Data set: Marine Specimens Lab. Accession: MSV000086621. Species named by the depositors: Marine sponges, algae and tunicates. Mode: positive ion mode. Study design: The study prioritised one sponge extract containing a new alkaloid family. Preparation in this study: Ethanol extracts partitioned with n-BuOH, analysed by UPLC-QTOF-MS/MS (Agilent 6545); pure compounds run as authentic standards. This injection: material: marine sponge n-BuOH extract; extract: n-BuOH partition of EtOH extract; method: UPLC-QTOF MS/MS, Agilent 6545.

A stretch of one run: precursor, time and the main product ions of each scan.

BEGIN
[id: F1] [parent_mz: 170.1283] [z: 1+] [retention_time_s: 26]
[54.076,292]
[55.979,116]
[57.982,724]
[63.034,162]
[71.095,323]
[77.090,314]
[83.095,104]
[84.103,122]
[92.952,1000]
[93.120,247]
[93.954,199]
[95.116,110]
[97.127,297]
[109.973,171]
[111.135,221]
[112.142,223]
[120.153,70]
[147.983,164]
END

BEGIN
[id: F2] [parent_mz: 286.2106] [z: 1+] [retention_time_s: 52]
[53.026,98]
[58.052,79]
[60.043,1000]
[65.024,109]
[67.041,556]
[70.051,322]
[71.036,742]
[72.928,81]
[79.039,264]
[81.057,396]
[95.035,82]
[95.069,230]
[98.079,95]
[108.040,115]
[185.049,81]
[190.078,117]
[206.105,97]
[242.139,87]
END

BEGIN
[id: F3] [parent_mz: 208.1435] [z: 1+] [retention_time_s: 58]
[57.066,495]
[58.064,203]
[60.055,1000]
[69.030,955]
[77.036,699]
[79.051,392]
[80.055,444]
[86.052,117]
[91.049,618]
[93.064,600]
[94.070,248]
[105.063,511]
[106.061,280]
[118.062,133]
[120.078,82]
[165.128,238]
[169.079,172]
[195.063,150]
END

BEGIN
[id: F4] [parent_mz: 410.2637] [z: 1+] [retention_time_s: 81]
[60.056,1000]
[108.088,58]
[112.047,43]
[131.084,67]
[172.120,43]
[175.112,51]
[178.128,51]
[188.116,43]
[206.124,99]
[208.143,47]
[220.145,51]
[278.189,151]
[350.201,55]
[364.221,276]
[365.226,65]
END

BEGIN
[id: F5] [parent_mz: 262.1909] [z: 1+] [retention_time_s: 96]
[56.009,112]
[60.014,1000]
[61.012,79]
[67.011,54]
[91.009,143]
[93.022,103]
[97.015,58]
[105.021,191]
[115.003,57]
[117.023,151]
[118.020,66]
[128.011,75]
[129.020,61]
[131.035,196]
[142.025,127]
[143.033,106]
[144.039,56]
[170.056,83]
END

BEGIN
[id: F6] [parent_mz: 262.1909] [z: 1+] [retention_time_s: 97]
[60.015,1000]
[67.014,90]
[69.026,49]
[81.025,137]
[91.008,151]
[105.023,91]
[115.007,61]
[117.023,111]
[118.025,53]
[128.010,162]
[129.020,79]
[130.024,64]
[131.034,163]
[143.033,270]
[145.050,42]
[157.047,112]
[159.063,58]
[170.055,53]
END

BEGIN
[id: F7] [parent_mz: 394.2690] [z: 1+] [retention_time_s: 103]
[60.057,1000]
[131.087,192]
[145.106,46]
[149.097,51]
[150.103,98]
[159.118,90]
[176.142,52]
[185.133,64]
[190.135,308]
[191.142,69]
[218.168,50]
[262.198,44]
[348.231,111]
END

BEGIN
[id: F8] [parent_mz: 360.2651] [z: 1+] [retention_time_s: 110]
[55.053,46]
[57.032,65]
[60.054,1000]
[79.052,184]
[80.055,49]
[81.067,81]
[91.052,70]
[93.067,90]
[98.068,50]
[105.069,112]
[117.067,49]
[119.083,67]
[131.085,74]
[143.084,77]
[145.099,164]
[155.080,61]
[159.113,96]
[183.114,100]
END

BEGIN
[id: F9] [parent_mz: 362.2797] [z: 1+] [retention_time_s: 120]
[55.013,73]
[60.014,1000]
[67.011,89]
[71.004,43]
[79.008,40]
[81.024,106]
[93.021,107]
[105.022,73]
[131.031,115]
[143.032,59]
[145.048,130]
[159.064,41]
[344.223,53]
END

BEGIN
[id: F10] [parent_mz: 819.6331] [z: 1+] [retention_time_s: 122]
[368.188,67]
[386.200,125]
[783.604,91]
[784.603,50]
[801.615,1000]
[802.616,726]
[803.620,195]
END

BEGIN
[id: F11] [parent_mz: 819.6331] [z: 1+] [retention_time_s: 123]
[368.233,86]
[386.247,107]
[783.611,79]
[801.626,1000]
[802.630,618]
[803.632,175]
END

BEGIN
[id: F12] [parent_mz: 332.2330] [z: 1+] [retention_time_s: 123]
[60.016,1000]
[67.012,182]
[79.010,117]
[91.010,101]
[105.021,214]
[110.021,138]
[129.021,152]
[131.034,397]
[132.043,154]
[143.034,103]
[145.049,389]
[146.053,122]
[155.033,210]
[157.052,135]
[158.049,96]
[167.031,100]
[171.063,185]
[286.139,664]
END

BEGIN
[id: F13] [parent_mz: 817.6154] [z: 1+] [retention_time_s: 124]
[386.197,60]
[783.592,52]
[801.611,1000]
[802.613,477]
[803.615,46]
[817.608,364]
END

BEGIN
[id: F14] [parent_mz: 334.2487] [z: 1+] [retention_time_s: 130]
[55.014,273]
[56.008,215]
[60.014,1000]
[67.011,410]
[69.026,217]
[79.009,469]
[81.024,170]
[93.022,183]
[95.038,417]
[105.020,188]
[107.038,177]
[109.055,193]
[110.020,171]
[119.034,193]
[122.048,339]
[131.033,165]
[147.028,454]
[178.079,393]
END

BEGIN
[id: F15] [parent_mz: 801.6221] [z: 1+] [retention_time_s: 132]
[68.008,15]
[206.100,21]
[230.110,9]
[368.184,88]
[369.185,17]
[386.197,149]
[387.199,32]
[765.578,7]
[783.601,95]
[784.602,57]
[785.598,14]
[801.613,1000]
END

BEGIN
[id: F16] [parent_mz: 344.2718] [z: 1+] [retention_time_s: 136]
[60.013,1000]
[67.011,407]
[79.008,164]
[81.024,106]
[93.022,352]
[95.037,322]
[105.019,235]
[117.019,128]
[119.033,153]
[131.033,169]
[132.035,161]
[143.034,165]
[145.048,552]
[146.050,109]
[157.045,125]
[171.063,106]
[190.077,152]
[205.101,143]
END

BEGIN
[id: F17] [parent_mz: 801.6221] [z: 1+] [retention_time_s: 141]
[68.007,16]
[206.100,9]
[230.110,13]
[368.185,87]
[369.187,11]
[386.198,148]
[387.201,25]
[783.600,101]
[784.604,49]
[785.598,16]
[801.614,1000]
END

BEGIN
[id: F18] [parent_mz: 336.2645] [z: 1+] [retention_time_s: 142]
[54.978,210]
[55.014,753]
[57.029,453]
[60.015,1000]
[67.012,774]
[69.026,730]
[81.026,536]
[83.002,285]
[83.040,276]
[93.023,371]
[95.003,394]
[95.038,623]
[97.016,194]
[105.022,289]
[107.036,578]
[119.035,612]
[123.033,211]
[133.050,247]
END

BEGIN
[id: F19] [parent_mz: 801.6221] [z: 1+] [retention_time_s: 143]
[68.050,13]
[206.155,22]
[230.169,18]
[248.186,7]
[368.235,78]
[369.238,24]
[386.249,154]
[387.250,35]
[783.619,107]
[784.618,48]
[785.624,8]
[801.630,1000]
END

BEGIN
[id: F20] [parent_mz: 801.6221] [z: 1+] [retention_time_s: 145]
[68.008,21]
[149.009,8]
[206.099,15]
[207.101,6]
[230.115,17]
[368.186,82]
[369.182,18]
[386.198,140]
[387.202,32]
[398.324,6]
[404.203,8]
[783.598,92]
[784.605,40]
[785.598,9]
[801.614,1000]
END

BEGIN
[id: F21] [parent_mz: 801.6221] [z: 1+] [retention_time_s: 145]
[68.007,7]
[98.019,7]
[163.070,7]
[206.103,25]
[230.117,7]
[248.121,11]
[368.189,70]
[369.191,19]
[386.197,145]
[387.206,22]
[388.200,7]
[404.210,8]
[765.586,7]
[783.601,86]
[784.609,39]
[785.600,13]
[801.616,1000]
END

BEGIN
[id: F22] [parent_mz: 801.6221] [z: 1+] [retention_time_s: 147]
[68.007,9]
[206.099,17]
[230.111,7]
[248.125,10]
[368.185,98]
[369.182,16]
[370.189,5]
[386.197,134]
[387.200,33]
[783.599,76]
[784.604,43]
[785.593,7]
[801.614,1000]
END

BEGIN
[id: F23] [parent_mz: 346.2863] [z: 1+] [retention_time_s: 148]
[55.015,125]
[60.015,1000]
[67.012,232]
[69.025,150]
[71.005,139]
[79.011,106]
[81.024,290]
[83.039,94]
[91.006,161]
[93.022,199]
[95.039,146]
[105.022,321]
[107.038,233]
[117.020,88]
[119.036,177]
[133.050,208]
[145.050,274]
[147.066,128]
END

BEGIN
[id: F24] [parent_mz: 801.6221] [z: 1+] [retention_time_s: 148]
[58.024,6]
[68.005,20]
[129.016,7]
[163.072,6]
[206.100,9]
[230.110,7]
[368.181,108]
[369.184,10]
[386.195,139]
[387.197,26]
[783.601,101]
[784.600,49]
[785.599,14]
[801.613,1000]
END

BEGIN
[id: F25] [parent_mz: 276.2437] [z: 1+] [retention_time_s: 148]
[55.014,256]
[57.028,136]
[60.015,1000]
[61.019,84]
[67.012,83]
[69.027,112]
[79.009,90]
[81.023,72]
[91.007,614]
[92.011,88]
[93.021,112]
[105.022,938]
[106.024,89]
[108.031,80]
[117.019,74]
[119.035,280]
[133.051,198]
[147.064,122]
END

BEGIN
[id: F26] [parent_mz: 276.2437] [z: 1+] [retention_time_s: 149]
[55.015,148]
[57.030,66]
[60.015,1000]
[67.011,94]
[69.028,90]
[79.010,117]
[81.026,57]
[91.010,416]
[93.025,56]
[105.022,644]
[117.020,59]
[119.036,196]
[131.034,54]
[133.051,127]
[147.065,58]
END

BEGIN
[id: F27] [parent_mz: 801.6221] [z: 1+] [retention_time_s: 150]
[68.006,21]
[70.021,13]
[163.067,12]
[206.101,12]
[230.111,10]
[248.122,7]
[282.136,6]
[368.184,67]
[369.186,12]
[386.196,150]
[387.198,28]
[640.434,6]
[783.597,128]
[784.605,45]
[785.603,16]
[801.614,1000]
END

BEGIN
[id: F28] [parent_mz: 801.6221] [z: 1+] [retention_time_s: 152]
[68.008,21]
[163.070,10]
[206.099,15]
[230.111,17]
[248.120,9]
[274.107,7]
[298.165,7]
[310.135,9]
[351.169,8]
[368.186,91]
[369.189,11]
[386.197,142]
[387.198,43]
[388.198,13]
[404.200,7]
[783.594,78]
[784.595,43]
[801.612,1000]
END

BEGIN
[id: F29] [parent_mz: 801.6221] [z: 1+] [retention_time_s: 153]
[119.032,6]
[206.098,12]
[230.111,8]
[249.121,9]
[368.184,80]
[369.186,19]
[370.199,6]
[386.196,139]
[387.197,19]
[388.194,11]
[572.590,6]
[783.601,76]
[784.600,26]
[785.602,17]
[801.615,1000]
END

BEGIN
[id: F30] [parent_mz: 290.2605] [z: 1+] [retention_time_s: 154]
[55.015,158]
[57.030,261]
[60.015,1000]
[61.011,60]
[67.012,57]
[69.026,113]
[79.011,77]
[81.025,63]
[91.008,272]
[93.024,120]
[95.039,54]
[105.022,633]
[106.023,58]
[119.038,196]
[133.051,272]
[147.065,146]
[231.160,50]
END

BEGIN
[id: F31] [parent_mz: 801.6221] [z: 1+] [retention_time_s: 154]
[80.999,10]
[107.043,7]
[163.074,13]
[206.100,19]
[214.092,7]
[230.110,15]
[318.162,8]
[322.184,7]
[327.150,6]
[368.182,88]
[369.180,16]
[373.687,6]
[386.195,118]
[387.197,35]
[783.594,86]
[784.589,47]
[785.594,15]
[801.611,1000]
END

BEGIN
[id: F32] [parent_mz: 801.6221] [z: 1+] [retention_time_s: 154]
[68.008,8]
[84.034,8]
[110.046,11]
[117.017,7]
[131.026,8]
[206.093,16]
[230.110,8]
[248.117,13]
[368.184,80]
[369.187,26]
[386.197,105]
[387.199,30]
[388.201,10]
[404.196,7]
[783.594,70]
[784.597,30]
[785.598,7]
[801.612,1000]
END

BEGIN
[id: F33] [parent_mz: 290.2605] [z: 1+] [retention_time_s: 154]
[55.014,424]
[57.029,318]
[58.031,79]
[60.014,1000]
[69.028,75]
[79.007,151]
[81.024,114]
[83.037,118]
[91.008,304]
[93.026,161]
[95.036,104]
[105.022,723]
[107.035,63]
[109.050,77]
[119.037,376]
[133.048,184]
[147.065,64]
[201.988,60]
END

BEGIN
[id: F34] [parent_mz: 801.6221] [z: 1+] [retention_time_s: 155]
[68.007,76]
[105.021,46]
[180.055,50]
[188.086,63]
[206.101,136]
[368.181,512]
[369.182,100]
[386.196,1000]
[387.195,237]
[783.591,381]
[784.590,230]
[785.595,88]
END

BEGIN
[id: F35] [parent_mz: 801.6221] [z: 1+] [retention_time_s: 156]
[68.008,10]
[83.006,9]
[145.053,9]
[205.073,11]
[206.100,26]
[230.107,8]
[248.122,19]
[314.125,11]
[368.183,96]
[369.183,31]
[386.199,134]
[387.199,22]
[387.218,15]
[640.433,8]
[783.598,102]
[784.604,35]
[785.619,18]
[801.616,1000]
END

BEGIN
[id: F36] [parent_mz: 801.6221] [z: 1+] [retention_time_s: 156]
[70.020,7]
[206.100,18]
[230.111,9]
[368.179,109]
[369.179,27]
[370.179,7]
[386.195,162]
[387.197,36]
[766.576,7]
[783.595,90]
[784.608,37]
[785.609,10]
[786.606,8]
[801.614,1000]
END

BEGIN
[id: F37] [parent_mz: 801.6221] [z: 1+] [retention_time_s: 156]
[68.006,37]
[123.011,7]
[206.096,12]
[230.112,8]
[360.213,8]
[368.184,77]
[369.182,14]
[370.190,7]
[386.197,131]
[386.263,10]
[387.195,30]
[404.204,16]
[736.545,8]
[766.598,7]
[783.598,85]
[784.600,44]
[785.600,19]
[801.614,1000]
END

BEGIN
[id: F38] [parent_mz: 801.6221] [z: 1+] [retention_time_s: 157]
[68.009,26]
[95.040,11]
[149.062,7]
[189.069,8]
[206.102,16]
[230.111,12]
[248.089,8]
[368.181,75]
[369.188,11]
[369.203,10]
[386.196,84]
[387.194,42]
[388.204,6]
[404.195,6]
[783.593,63]
[784.598,42]
[785.605,6]
[801.612,1000]
END

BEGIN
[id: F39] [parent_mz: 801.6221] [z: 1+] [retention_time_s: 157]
[72.037,10]
[81.024,8]
[137.033,7]
[206.098,19]
[240.054,7]
[308.133,9]
[310.699,8]
[328.220,9]
[368.184,84]
[369.184,9]
[386.197,150]
[387.198,31]
[388.191,9]
[404.207,8]
[783.597,60]
[784.594,35]
[785.603,12]
[801.611,1000]
END

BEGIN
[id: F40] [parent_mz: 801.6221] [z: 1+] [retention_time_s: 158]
[68.005,43]
[80.002,9]
[106.015,11]
[138.035,8]
[160.981,9]
[206.100,16]
[248.114,11]
[324.198,8]
[350.174,9]
[368.183,111]
[369.183,18]
[386.196,137]
[387.193,17]
[387.215,9]
[783.598,92]
[784.603,29]
[785.604,13]
[801.614,1000]
END

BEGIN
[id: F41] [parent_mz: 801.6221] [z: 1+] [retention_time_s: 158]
[58.024,7]
[68.005,30]
[70.019,7]
[161.074,9]
[206.101,19]
[230.112,9]
[328.154,7]
[345.136,8]
[350.158,7]
[360.209,10]
[368.184,93]
[369.184,15]
[386.193,139]
[387.200,25]
[766.561,8]
[783.603,58]
[784.596,33]
[801.612,1000]
END

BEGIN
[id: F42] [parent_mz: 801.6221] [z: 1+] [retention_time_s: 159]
[68.008,24]
[206.103,18]
[213.092,11]
[216.060,8]
[230.113,13]
[310.140,9]
[342.200,9]
[368.181,75]
[369.189,13]
[370.193,7]
[386.197,104]
[387.193,16]
[388.192,12]
[405.211,7]
[783.593,99]
[784.599,39]
[786.641,7]
[801.611,1000]
END

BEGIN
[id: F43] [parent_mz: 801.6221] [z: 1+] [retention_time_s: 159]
[68.006,16]
[70.021,8]
[132.975,12]
[133.022,8]
[161.059,9]
[206.097,39]
[230.110,20]
[339.876,11]
[368.181,107]
[369.190,22]
[386.196,134]
[387.195,41]
[398.319,8]
[438.323,7]
[554.411,13]
[783.593,87]
[784.601,46]
[801.612,1000]
END

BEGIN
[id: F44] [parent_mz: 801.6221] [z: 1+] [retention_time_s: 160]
[68.006,20]
[163.064,13]
[206.096,19]
[216.089,10]
[248.120,23]
[258.060,11]
[282.137,9]
[308.108,11]
[368.182,70]
[369.188,13]
[378.401,10]
[386.196,132]
[387.199,27]
[404.206,15]
[783.602,81]
[784.603,55]
[785.612,9]
[801.614,1000]
END

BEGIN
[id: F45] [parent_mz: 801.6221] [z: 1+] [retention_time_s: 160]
[68.007,13]
[200.037,8]
[230.112,15]
[310.138,8]
[340.188,7]
[368.182,111]
[368.223,8]
[369.189,11]
[386.195,165]
[387.201,32]
[388.197,13]
[559.375,9]
[692.511,10]
[783.592,79]
[783.647,16]
[784.604,73]
[785.616,18]
[801.613,1000]
END

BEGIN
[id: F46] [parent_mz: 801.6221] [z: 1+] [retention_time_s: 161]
[68.008,133]
[97.054,113]
[129.022,95]
[139.024,88]
[206.102,180]
[228.092,66]
[230.114,202]
[328.220,62]
[340.184,66]
[368.180,620]
[369.188,234]
[386.196,1000]
[387.201,179]
[388.192,101]
[628.461,66]
[783.587,439]
[784.594,276]
[785.592,167]
END

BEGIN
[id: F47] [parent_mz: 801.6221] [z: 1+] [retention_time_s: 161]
[68.007,250]
[116.058,70]
[160.064,65]
[203.061,57]
[205.098,80]
[230.112,106]
[340.191,69]
[352.263,82]
[360.202,101]
[368.183,533]
[369.184,106]
[386.192,1000]
[387.195,291]
[405.200,87]
[641.425,54]
[783.590,775]
[784.589,242]
[785.586,111]
END

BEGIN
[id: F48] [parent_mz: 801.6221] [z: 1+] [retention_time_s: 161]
[68.006,11]
[80.003,8]
[139.016,9]
[206.096,13]
[213.066,10]
[230.112,22]
[282.153,8]
[323.178,8]
[368.183,63]
[369.192,17]
[386.194,139]
[387.195,36]
[641.434,8]
[658.398,13]
[783.592,82]
[784.605,27]
[785.602,14]
[801.612,1000]
END

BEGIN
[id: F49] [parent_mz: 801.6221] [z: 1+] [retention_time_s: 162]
[67.009,9]
[81.025,15]
[121.046,11]
[131.009,11]
[206.097,31]
[207.103,15]
[231.113,9]
[248.127,8]
[350.164,9]
[368.183,60]
[369.188,12]
[386.197,157]
[387.191,24]
[399.323,12]
[783.602,69]
[784.596,81]
[785.600,13]
[801.614,1000]
END

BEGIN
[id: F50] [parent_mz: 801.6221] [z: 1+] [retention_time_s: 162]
[68.008,126]
[70.020,55]
[95.018,58]
[138.075,50]
[143.031,54]
[206.101,96]
[230.113,67]
[231.115,43]
[368.182,536]
[369.187,72]
[386.192,1000]
[387.199,188]
[783.590,297]
[784.594,276]
[784.647,54]
[785.602,47]
END

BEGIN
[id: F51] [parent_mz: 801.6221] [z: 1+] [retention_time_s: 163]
[68.005,26]
[69.024,11]
[168.053,12]
[188.090,10]
[230.103,14]
[231.091,10]
[350.160,12]
[365.952,9]
[368.180,91]
[369.184,21]
[386.192,175]
[387.196,43]
[388.199,9]
[404.202,29]
[783.593,76]
[784.595,77]
[785.597,10]
[801.612,1000]
END

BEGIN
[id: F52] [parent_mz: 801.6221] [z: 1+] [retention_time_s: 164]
[58.027,54]
[60.012,57]
[67.009,94]
[84.031,74]
[88.026,54]
[123.008,54]
[133.009,55]
[162.058,92]
[206.097,87]
[230.106,90]
[368.185,643]
[369.178,157]
[386.193,1000]
[387.191,183]
[652.587,93]
[783.594,413]
[784.603,287]
[785.594,77]
END

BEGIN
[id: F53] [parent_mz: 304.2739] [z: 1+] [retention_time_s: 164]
[56.009,151]
[57.029,389]
[60.014,593]
[67.011,134]
[69.026,158]
[71.041,131]
[79.010,134]
[81.024,166]
[82.020,134]
[91.007,504]
[95.036,117]
[105.021,1000]
[106.026,83]
[119.036,869]
[131.033,94]
[133.050,624]
[134.053,159]
[147.064,311]
END

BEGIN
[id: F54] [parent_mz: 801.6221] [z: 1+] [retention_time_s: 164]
[54.977,66]
[68.008,148]
[68.988,45]
[91.012,58]
[95.039,46]
[129.017,47]
[145.049,59]
[206.098,106]
[213.070,68]
[368.181,1000]
[369.181,150]
[386.193,954]
[387.190,274]
[404.200,55]
[696.495,44]
[783.599,491]
[784.596,422]
[785.601,68]
END

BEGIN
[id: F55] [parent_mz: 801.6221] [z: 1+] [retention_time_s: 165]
[68.007,24]
[116.012,18]
[148.046,10]
[206.098,29]
[230.111,23]
[310.139,22]
[326.125,18]
[327.132,11]
[342.200,11]
[368.181,106]
[369.191,17]
[386.196,170]
[387.196,26]
[767.558,10]
[783.605,87]
[784.599,41]
[785.602,10]
[801.613,1000]
END

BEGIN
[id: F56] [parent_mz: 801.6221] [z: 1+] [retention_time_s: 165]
[67.015,126]
[68.007,73]
[70.023,76]
[82.028,84]
[88.030,97]
[95.035,100]
[206.099,298]
[248.119,94]
[324.248,82]
[368.181,758]
[369.183,383]
[386.195,1000]
[387.192,330]
[388.186,64]
[404.202,101]
[783.592,505]
[784.592,311]
[785.607,84]
END

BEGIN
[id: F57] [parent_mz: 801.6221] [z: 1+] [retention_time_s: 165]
[95.009,17]
[110.010,12]
[132.975,11]
[139.020,11]
[206.097,30]
[230.116,22]
[248.082,10]
[331.035,10]
[368.182,84]
[369.184,25]
[386.197,118]
[387.197,30]
[399.315,13]
[645.541,10]
[783.597,71]
[784.591,52]
[785.604,14]
[801.613,1000]
END

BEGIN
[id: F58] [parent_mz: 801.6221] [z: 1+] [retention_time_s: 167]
[68.007,27]
[70.021,8]
[163.073,10]
[188.088,14]
[206.097,22]
[222.088,8]
[230.107,11]
[248.119,10]
[326.131,8]
[368.183,125]
[369.186,26]
[386.194,135]
[387.191,36]
[387.210,18]
[783.593,80]
[784.596,51]
[785.598,17]
[801.612,1000]
END

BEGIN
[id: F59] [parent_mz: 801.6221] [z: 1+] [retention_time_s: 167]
[138.040,11]
[160.057,10]
[161.049,9]
[185.054,9]
[206.099,25]
[207.106,8]
[216.086,8]
[230.109,12]
[310.134,9]
[368.181,101]
[369.190,15]
[386.194,142]
[387.194,24]
[388.201,10]
[783.590,59]
[784.594,45]
[785.593,10]
[801.611,1000]
END

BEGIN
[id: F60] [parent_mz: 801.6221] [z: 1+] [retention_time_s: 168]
[70.021,13]
[93.023,13]
[100.032,17]
[123.001,7]
[162.054,6]
[163.072,7]
[206.100,23]
[230.110,34]
[350.159,8]
[368.185,115]
[369.193,19]
[386.195,104]
[386.272,7]
[387.193,23]
[783.595,76]
[784.601,30]
[785.604,13]
[801.611,1000]
END

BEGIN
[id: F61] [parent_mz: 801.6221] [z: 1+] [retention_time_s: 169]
[81.026,10]
[93.979,12]
[104.056,19]
[190.068,12]
[206.060,15]
[206.094,25]
[230.108,33]
[295.141,8]
[340.182,16]
[368.179,113]
[369.182,12]
[386.192,181]
[387.194,40]
[404.212,19]
[783.597,67]
[784.597,34]
[785.598,14]
[801.612,1000]
END

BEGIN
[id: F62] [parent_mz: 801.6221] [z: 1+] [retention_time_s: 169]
[58.021,57]
[68.004,98]
[117.061,88]
[118.013,81]
[139.024,97]
[163.068,119]
[206.099,75]
[230.123,61]
[288.120,57]
[310.137,76]
[312.236,68]
[368.184,531]
[369.188,112]
[386.194,1000]
[387.195,233]
[706.347,70]
[783.596,592]
[784.592,376]
END

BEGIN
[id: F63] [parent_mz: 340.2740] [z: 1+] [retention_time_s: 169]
[55.015,421]
[60.015,606]
[67.011,980]
[69.027,345]
[79.011,622]
[81.025,745]
[91.008,567]
[93.022,650]
[95.038,569]
[105.021,1000]
[107.037,512]
[119.037,323]
[129.021,377]
[131.034,457]
[143.034,429]
[145.050,316]
[155.035,290]
[169.049,355]
END

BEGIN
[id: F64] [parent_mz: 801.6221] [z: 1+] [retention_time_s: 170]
[68.006,62]
[88.026,108]
[91.006,61]
[123.028,146]
[139.018,62]
[161.043,61]
[165.052,61]
[168.025,110]
[206.101,287]
[207.101,99]
[368.182,642]
[380.301,69]
[386.193,1000]
[387.195,197]
[401.738,82]
[508.378,69]
[783.595,769]
[784.597,335]
END

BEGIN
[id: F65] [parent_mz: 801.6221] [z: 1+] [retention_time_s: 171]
[68.004,107]
[84.033,101]
[123.026,46]
[163.068,57]
[173.050,44]
[206.096,78]
[230.110,204]
[311.257,64]
[342.202,48]
[368.184,565]
[369.180,105]
[376.217,55]
[386.190,1000]
[387.201,247]
[404.198,135]
[783.597,548]
[784.587,207]
[785.591,91]
END

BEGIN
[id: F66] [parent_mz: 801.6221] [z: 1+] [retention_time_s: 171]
[68.009,16]
[148.060,8]
[168.023,11]
[206.100,34]
[208.097,8]
[229.094,7]
[305.224,8]
[308.113,8]
[368.182,104]
[369.188,18]
[386.195,147]
[387.193,60]
[399.314,7]
[499.227,9]
[642.442,7]
[783.590,68]
[784.592,32]
[801.611,1000]
END

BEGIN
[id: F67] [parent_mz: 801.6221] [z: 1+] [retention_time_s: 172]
[68.003,103]
[136.028,63]
[160.979,54]
[163.065,47]
[206.107,75]
[230.110,117]
[244.093,51]
[299.137,55]
[312.242,54]
[368.181,716]
[369.180,169]
[386.194,1000]
[387.196,370]
[404.202,78]
[504.670,76]
[783.590,571]
[784.603,347]
[785.601,80]
END

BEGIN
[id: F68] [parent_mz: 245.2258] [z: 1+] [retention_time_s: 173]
[55.013,314]
[56.016,89]
[57.028,86]
[64.994,66]
[69.026,146]
[76.993,99]
[79.008,228]
[91.008,899]
[92.010,222]
[93.021,76]
[103.006,86]
[105.022,1000]
[116.008,76]
[117.022,144]
[118.023,70]
[119.036,219]
[131.034,219]
[133.050,119]
END

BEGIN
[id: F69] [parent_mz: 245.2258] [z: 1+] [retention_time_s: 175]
[55.014,282]
[67.011,160]
[76.995,112]
[79.008,183]
[81.025,70]
[91.007,1000]
[92.012,68]
[93.021,175]
[105.020,990]
[106.023,178]
[117.019,89]
[118.024,104]
[119.034,107]
[120.038,53]
[131.040,73]
[132.040,116]
[133.051,68]
[147.061,56]
END

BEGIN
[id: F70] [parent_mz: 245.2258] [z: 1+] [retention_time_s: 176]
[55.014,365]
[57.030,169]
[67.011,71]
[69.026,95]
[76.993,185]
[79.010,310]
[88.997,52]
[91.008,811]
[92.009,163]
[103.007,221]
[105.022,1000]
[107.037,78]
[116.011,49]
[117.020,222]
[118.024,52]
[119.033,110]
[131.036,250]
[133.049,142]
END

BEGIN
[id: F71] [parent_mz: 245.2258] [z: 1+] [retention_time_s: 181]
[55.014,416]
[57.028,79]
[67.013,80]
[76.994,371]
[79.010,349]
[81.024,134]
[91.007,1000]
[92.009,100]
[103.005,137]
[105.022,917]
[106.023,198]
[117.020,423]
[119.033,168]
[120.040,62]
[130.025,76]
[131.034,320]
[133.049,104]
[134.051,65]
END

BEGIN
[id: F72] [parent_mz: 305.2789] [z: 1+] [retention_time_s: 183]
[55.014,122]
[57.029,175]
[58.033,77]
[60.015,1000]
[61.014,79]
[69.028,103]
[71.042,72]
[91.009,187]
[92.011,145]
[93.023,80]
[105.022,549]
[106.025,397]
[119.037,252]
[120.039,325]
[133.050,323]
[134.055,217]
[147.064,102]
[148.069,157]
END

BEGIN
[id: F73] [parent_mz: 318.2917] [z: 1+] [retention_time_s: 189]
[55.015,140]
[57.030,205]
[60.015,185]
[69.027,179]
[71.041,87]
[81.025,128]
[82.021,93]
[83.041,65]
[85.055,104]
[91.007,186]
[93.023,75]
[95.039,63]
[105.022,1000]
[119.037,319]
[133.051,597]
[134.053,130]
[147.065,73]
[161.079,282]
END

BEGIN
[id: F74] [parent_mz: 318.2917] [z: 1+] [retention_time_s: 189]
[55.014,153]
[56.009,150]
[57.029,472]
[60.014,408]
[71.042,161]
[79.010,112]
[81.023,90]
[91.009,162]
[93.024,94]
[95.036,101]
[98.023,133]
[105.022,1000]
[107.036,106]
[119.036,461]
[133.050,552]
[147.064,155]
[160.068,69]
[161.080,174]
END
